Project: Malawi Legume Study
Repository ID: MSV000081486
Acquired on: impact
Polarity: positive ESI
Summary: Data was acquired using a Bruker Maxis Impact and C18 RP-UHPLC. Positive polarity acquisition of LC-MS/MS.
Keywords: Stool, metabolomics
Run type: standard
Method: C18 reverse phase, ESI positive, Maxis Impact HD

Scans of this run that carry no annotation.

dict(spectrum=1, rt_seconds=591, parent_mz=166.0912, data=[(122.0852, 3), (124.0872, 100), (125.0865, 14), (137.0954, 3), (139.1044, 3), (149.0859, 7)])

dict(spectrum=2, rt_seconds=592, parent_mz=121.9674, data=[(121.8889, 16), (121.9669, 100), (122.0722, 20), (122.0966, 22)])

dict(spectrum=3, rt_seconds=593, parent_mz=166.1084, data=[(83.0588, 6), (107.0592, 8), (109.0767, 6), (121.0752, 6), (124.0855, 100), (125.0712, 30), (125.0874, 17), (127.0690, 6), (148.0879, 36), (149.0829, 5)])

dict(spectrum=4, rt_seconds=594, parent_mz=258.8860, data=[(90.9771, 100), (107.0875, 10), (121.9889, 8), (132.9781, 8), (147.0177, 21), (190.0130, 8), (192.8966, 6), (217.0977, 5), (256.2722, 9), (257.0768, 9), (257.1363, 8), (257.3080, 7)])

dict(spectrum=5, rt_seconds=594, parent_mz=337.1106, data=[(123.1129, 33), (152.0066, 67), (169.0372, 80), (170.0204, 33), (198.9759, 31), (200.9465, 44), (217.0959, 44), (233.9969, 39), (268.9958, 35), (270.9852, 35), (275.1536, 35), (307.8352, 65), (313.9830, 39), (335.1689, 39), (335.2171, 100)])

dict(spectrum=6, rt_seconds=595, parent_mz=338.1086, data=[(103.0746, 10), (134.9846, 15), (173.1308, 8), (191.0903, 11), (192.0324, 9), (197.0815, 9), (208.9006, 12), (209.8772, 11), (225.0275, 8), (237.0742, 7), (269.0011, 17), (269.1185, 9), (282.2688, 8), (284.2151, 6), (311.0802, 9), (336.1322, 39), (336.1849, 12), (336.2696, 7), (338.1043, 100)])

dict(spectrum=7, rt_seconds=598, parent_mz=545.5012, data=[(90.9774, 23), (124.1185, 9), (133.0797, 9), (170.0222, 8), (184.8920, 7), (204.9884, 9), (226.9533, 25), (254.0102, 7), (259.0887, 7), (271.9945, 8), (293.1375, 7), (295.8983, 13), (298.3504, 23), (308.9619, 9), (337.1120, 7), (360.9530, 8), (403.0610, 8), (404.2116, 7), (431.8746, 14), (505.1077, 8), (543.3976, 8), (545.5053, 100)])

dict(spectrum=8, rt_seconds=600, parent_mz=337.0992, data=[(158.9650, 62), (191.0292, 51), (226.9551, 100), (269.0074, 86), (281.0975, 73), (295.1185, 62), (335.1866, 51), (335.2195, 65)])

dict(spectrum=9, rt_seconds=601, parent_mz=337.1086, data=[(116.9706, 1), (158.9621, 2), (169.0295, 1), (171.0326, 3), (173.0200, 1), (181.0900, 2), (220.9614, 2), (227.0054, 2), (265.9382, 2), (279.1258, 2), (308.0813, 2), (335.1319, 3), (337.1049, 100)])

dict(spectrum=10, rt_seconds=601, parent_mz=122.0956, data=[(100.2773, 24), (122.0968, 100)])

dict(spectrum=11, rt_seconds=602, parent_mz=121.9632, data=[(82.0632, 9), (83.0565, 4), (106.0641, 3), (121.9656, 100)])

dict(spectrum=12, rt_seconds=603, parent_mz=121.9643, data=[(79.0527, 7), (111.0157, 9), (121.9665, 100)])

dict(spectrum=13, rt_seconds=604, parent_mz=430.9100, data=[(90.9757, 15), (134.9995, 5), (148.0118, 6), (158.9642, 16), (177.0042, 4), (184.8887, 3), (190.0206, 4), (218.9218, 5), (226.9049, 3), (226.9518, 100), (262.0492, 3), (263.9595, 5), (276.2233, 3), (289.1810, 5), (294.0058, 3), (294.9402, 5), (307.1477, 4), (312.9868, 3), (386.2362, 4), (397.1729, 3), (429.2883, 18)])

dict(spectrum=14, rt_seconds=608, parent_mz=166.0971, data=[(81.0350, 3), (84.0547, 3), (123.0786, 4), (124.0639, 3), (124.0871, 64), (125.0717, 16), (125.0905, 9), (126.1019, 5), (138.1040, 3), (139.1220, 3), (140.1069, 3), (148.0876, 14), (151.0873, 4), (166.0995, 100)])

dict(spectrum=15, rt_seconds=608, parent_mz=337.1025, data=[(85.0651, 2), (105.0716, 1), (111.0802, 1), (134.9982, 2), (152.0070, 2), (170.1538, 2), (203.0487, 1), (203.9488, 1), (207.2015, 1), (267.0349, 2), (268.9808, 1), (269.1412, 1), (279.1194, 1), (281.1645, 1), (291.0843, 1), (294.1587, 1), (297.3465, 2), (317.2980, 1), (335.0151, 1), (335.1470, 1), (335.1811, 4), (337.1050, 100)])

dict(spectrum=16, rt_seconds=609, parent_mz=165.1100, data=[(83.0599, 6), (84.0432, 10), (107.0571, 7), (119.9760, 3), (120.9779, 5), (124.0543, 5), (124.0862, 100), (125.0861, 7), (148.0935, 7), (165.1068, 20)])

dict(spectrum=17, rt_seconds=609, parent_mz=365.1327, data=[(90.9755, 100), (128.9568, 7), (158.9641, 71), (160.0352, 5), (169.9784, 9), (172.0654, 6), (184.8947, 9), (193.0955, 7), (197.0311, 7), (226.9199, 8), (226.9500, 73), (226.9875, 5), (227.9434, 5), (229.9606, 5), (230.9805, 9), (231.0678, 7), (299.0464, 7), (299.9424, 7), (305.2144, 6), (309.1537, 6), (320.8690, 8), (365.1350, 74)])

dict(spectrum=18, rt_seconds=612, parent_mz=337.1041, data=[(118.0825, 2), (132.9857, 4), (156.9867, 2), (169.0380, 4), (216.9173, 2), (254.0873, 2), (267.9828, 1), (269.0018, 2), (269.0709, 2), (269.9998, 2), (270.9732, 2), (280.1525, 2), (296.1496, 2), (296.9708, 1), (319.2444, 1), (335.1618, 2), (335.2158, 2), (337.1054, 100)])

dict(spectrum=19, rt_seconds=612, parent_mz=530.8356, data=[(90.9756, 18), (132.0046, 6), (158.9675, 22), (159.1486, 6), (172.9896, 8), (184.8879, 5), (213.9786, 5), (226.9074, 6), (226.9500, 100), (265.9460, 5), (294.9435, 17), (296.2998, 5), (298.9701, 6), (329.2471, 6), (336.2107, 6), (393.0933, 5), (414.9554, 7), (436.9527, 6), (454.9555, 7), (462.9327, 5), (515.0094, 6), (529.1177, 5)])

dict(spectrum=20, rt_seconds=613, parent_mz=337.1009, data=[(86.0530, 46), (90.9791, 39), (111.1207, 24), (125.0092, 49), (132.9829, 100), (135.0043, 27), (169.0190, 27), (183.0912, 27), (197.0185, 47), (199.1291, 29), (200.9588, 29), (203.0615, 31), (211.0310, 33), (234.1587, 31), (251.1277, 34), (268.9419, 29), (279.1266, 66), (291.9350, 64), (294.1095, 43), (299.0725, 59), (335.1128, 27), (335.2276, 29)])

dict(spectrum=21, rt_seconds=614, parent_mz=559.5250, data=[(87.0453, 12), (90.9740, 18), (101.0616, 10), (115.0792, 14), (158.9591, 18), (217.0796, 10), (217.9331, 15), (218.9278, 13), (221.0788, 10), (226.9530, 100), (263.0941, 12), (311.0966, 10), (320.9431, 14), (327.1760, 10), (340.9418, 10), (354.8986, 12), (391.9484, 10), (420.8884, 10), (488.7680, 10), (513.2736, 10), (538.9355, 12), (556.3713, 10)])

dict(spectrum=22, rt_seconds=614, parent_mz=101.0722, data=[(82.9389, 3), (101.0702, 100)])

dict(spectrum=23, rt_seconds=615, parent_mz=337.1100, data=[(97.0645, 3), (132.9894, 3), (140.9708, 3), (141.0462, 3), (153.0154, 2), (169.0219, 2), (170.0335, 2), (184.8877, 2), (185.8893, 3), (190.8953, 2), (200.9305, 2), (204.0704, 2), (214.9922, 2), (227.0286, 3), (237.0691, 2), (238.1168, 2), (268.9940, 4), (279.1023, 2), (308.1052, 3), (335.1771, 3), (335.2196, 3), (337.1054, 100)])

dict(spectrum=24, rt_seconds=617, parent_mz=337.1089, data=[(135.0076, 4), (158.9568, 2), (159.0397, 3), (191.0356, 2), (200.9551, 2), (213.0125, 2), (227.9558, 2), (231.1044, 2), (236.2308, 2), (247.1242, 2), (265.1726, 2), (267.1199, 2), (269.0807, 5), (275.0940, 3), (296.3116, 1), (320.1519, 3), (331.9041, 2), (337.1043, 100)])

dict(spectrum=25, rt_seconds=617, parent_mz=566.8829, data=[(90.9767, 20), (158.9638, 31), (195.9739, 6), (197.0257, 8), (226.9506, 100), (245.9637, 6), (295.0888, 10), (295.9021, 6), (300.2913, 6), (310.3088, 6), (315.9857, 7), (340.1799, 7), (342.2021, 6), (362.2637, 7), (362.9209, 22), (430.9099, 19), (439.2191, 6), (484.8929, 6), (498.4004, 7), (499.9681, 6), (500.9712, 6), (564.6065, 7)])

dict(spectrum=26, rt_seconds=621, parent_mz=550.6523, data=[(82.9503, 8), (124.0865, 9), (145.0032, 9), (184.8898, 8), (188.0209, 9), (190.9027, 10), (216.9232, 27), (243.9449, 16), (263.9659, 8), (276.9544, 8), (281.1384, 9), (298.3457, 100), (299.3506, 22), (345.1992, 14), (383.1870, 9), (413.2119, 9), (481.1025, 10), (482.9363, 8), (482.9805, 9), (535.6140, 8), (543.3682, 9), (548.4103, 18)])

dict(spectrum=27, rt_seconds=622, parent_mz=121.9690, data=[(114.9456, 100), (115.0309, 96)])

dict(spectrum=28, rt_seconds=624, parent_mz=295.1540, data=[(90.9399, 4), (90.9771, 100), (96.0881, 4), (111.0041, 3), (158.9666, 100), (161.0224, 4), (162.9957, 4), (177.1291, 3), (188.0102, 4), (195.1000, 4), (207.0800, 3), (223.0886, 4), (226.9516, 73), (227.0222, 4), (280.1647, 3)])

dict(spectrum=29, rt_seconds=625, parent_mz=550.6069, data=[(190.0279, 15), (200.1232, 12), (216.1418, 16), (226.9517, 16), (231.1017, 12), (235.1639, 14), (243.9440, 10), (263.9685, 15), (269.0912, 13), (277.9138, 10), (296.9885, 12), (298.3427, 100), (299.3510, 30), (320.2314, 12), (326.9096, 12), (337.1576, 14), (345.2467, 18), (357.1917, 11), (413.0069, 10), (480.9886, 13), (484.8994, 13), (547.3820, 19)])

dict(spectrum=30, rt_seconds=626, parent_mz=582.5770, data=[(90.9798, 15), (158.9629, 20), (195.9742, 25), (200.1232, 14), (263.9538, 32), (282.2794, 87), (295.8987, 19), (299.3165, 15), (300.3007, 10), (303.9525, 14), (326.9442, 10), (331.9412, 21), (362.9240, 19), (399.9411, 21), (489.8987, 11), (507.9136, 12), (515.3762, 11), (537.5363, 100), (538.5477, 23), (579.6588, 12), (579.9031, 18), (580.6047, 10)])

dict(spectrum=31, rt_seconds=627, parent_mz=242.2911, data=[(85.1028, 19), (90.9723, 32), (107.9676, 100), (113.1344, 16), (133.0729, 20), (152.9646, 13), (153.0128, 25), (167.0701, 18), (175.0361, 15), (213.9827, 17)])

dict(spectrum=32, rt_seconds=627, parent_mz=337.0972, data=[(135.0018, 43), (162.9991, 41), (169.0362, 45), (192.1112, 49), (200.9529, 39), (200.9803, 78), (240.1618, 51), (248.0305, 67), (250.0020, 43), (254.1471, 51), (271.0187, 49), (273.1641, 59), (276.1547, 57), (290.7422, 78), (297.3350, 41), (309.0574, 41), (315.0547, 45), (319.1708, 65), (326.7800, 41), (335.1138, 59), (335.1835, 100), (335.2200, 88)])

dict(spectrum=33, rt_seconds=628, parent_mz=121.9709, data=[(105.0711, 100)])

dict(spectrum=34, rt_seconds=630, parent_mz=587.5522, data=[(82.9458, 6), (158.9575, 4), (162.9971, 5), (165.0125, 5), (170.0165, 4), (195.9697, 6), (216.9160, 4), (236.9398, 5), (260.9477, 4), (321.9265, 8), (341.1762, 7), (377.1872, 4), (418.9826, 4), (420.8931, 4), (450.9951, 4), (470.1858, 4), (494.8918, 4), (496.8968, 5), (553.1870, 4), (585.2692, 4), (585.5327, 6), (587.5487, 100)])
